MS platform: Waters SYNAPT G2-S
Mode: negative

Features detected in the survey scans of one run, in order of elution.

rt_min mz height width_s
9.85 145.051 2.7e2 7
9.85 209.081 2.0e2 8
9.85 562.988 1.9e2 11
9.85 303.163 1.8e2 12
9.85 122.035 1.6e2 16
9.85 148.051 1.6e2 8
9.85 158.046 1.3e2 18
9.85 205.978 1.3e2 14
9.85 209.029 1.1e2 13
9.87 383.189 7.3e2 20
9.87 507.272 3.5e2 33
9.87 371.132 2.6e2 10
9.87 337.204 1.3e2 15
9.89 501.323 2.0e3 4
9.89 106.041 3.3e2 22
9.89 205.013 2.3e2 16
9.89 188.985 1.3e2 15
9.91 379.154 3.2e2 9
9.91 344.153 1.6e2 23
9.91 541.028 1.4e2 8
9.91 316.948 1.3e2 13
9.91 254.810 1.2e2 8
9.91 597.309 1.1e2 10
9.93 183.953 3.4e2 6
9.93 377.272 3.2e2 12
9.93 860.582 1.2e2 15
9.95 353.163 2.0e3 4
9.95 365.232 8.6e2 7
9.95 339.198 3.6e2 4
9.95 235.101 2.6e2 13
9.95 385.117 2.3e2 17
9.95 274.885 1.7e2 12
9.95 453.194 1.6e2 9
9.95 555.286 1.4e2 16
9.95 695.546 1.1e2 10
9.97 347.185 4.1e2 8
9.97 256.845 3.7e2 5
9.97 217.854 3.0e2 20
9.97 415.247 2.3e2 8
9.97 321.211 2.0e2 9
9.97 180.972 1.9e2 26
9.97 352.221 1.8e2 7
9.97 269.045 1.7e2 35
9.97 204.981 1.4e2 18
9.98 499.363 5.5e2 5
9.98 117.928 5.4e2 16
9.98 473.183 4.4e2 10
9.98 187.097 2.8e2 25
9.98 489.155 2.6e2 8
9.98 529.064 2.3e2 22
9.98 533.163 1.5e2 19
9.98 393.175 1.4e2 8
9.98 133.051 1.4e2 8
10.00 349.235 2.0e3 3
10.00 437.222 4.3e2 16
10.00 525.197 2.0e2 12
10.00 237.118 1.5e2 16
10.00 551.129 1.4e2 9
10.00 143.036 1.4e2 27
10.00 182.047 1.4e2 11
10.02 397.165 2.8e2 4
10.02 429.262 2.6e2 6
10.02 100.925 1.5e2 8
10.03 131.036 3.8e2 18
10.03 222.838 1.8e2 10
10.03 173.955 1.4e2 19
10.05 230.996 2.0e2 13
10.05 126.949 1.3e2 6
10.07 515.338 1.0e3 4
10.07 431.185 1.3e2 8
10.07 214.856 1.1e2 10
10.10 200.858 8.4e2 34
10.10 379.267 2.5e2 16
10.10 145.924 2.3e2 6
10.10 401.081 2.0e2 18
10.10 184.948 1.7e2 7
10.11 216.853 9.3e2 57
10.11 118.924 4.7e2 5
10.11 199.850 4.2e2 10
10.11 238.835 3.8e2 16
10.11 141.939 3.8e2 33
10.11 134.036 2.5e2 51
10.11 196.967 1.6e2 7
10.11 433.188 1.3e2 18
10.11 367.156 1.2e2 10
10.13 285.116 5.1e2 12
10.13 327.254 2.8e2 6
10.13 123.949 1.4e2 35
10.13 157.051 1.1e2 10
10.13 238.814 1.1e2 7
10.15 369.173 1.9e3 5
10.15 370.175 9.2e2 8
10.15 211.965 2.2e2 33
10.15 529.070 2.2e2 13
10.15 379.158 2.0e2 12
10.15 354.144 1.2e2 15
10.15 198.865 1.2e2 11
10.17 135.970 4.3e2 29
10.17 198.945 2.3e2 25
10.17 111.007 1.4e2 9
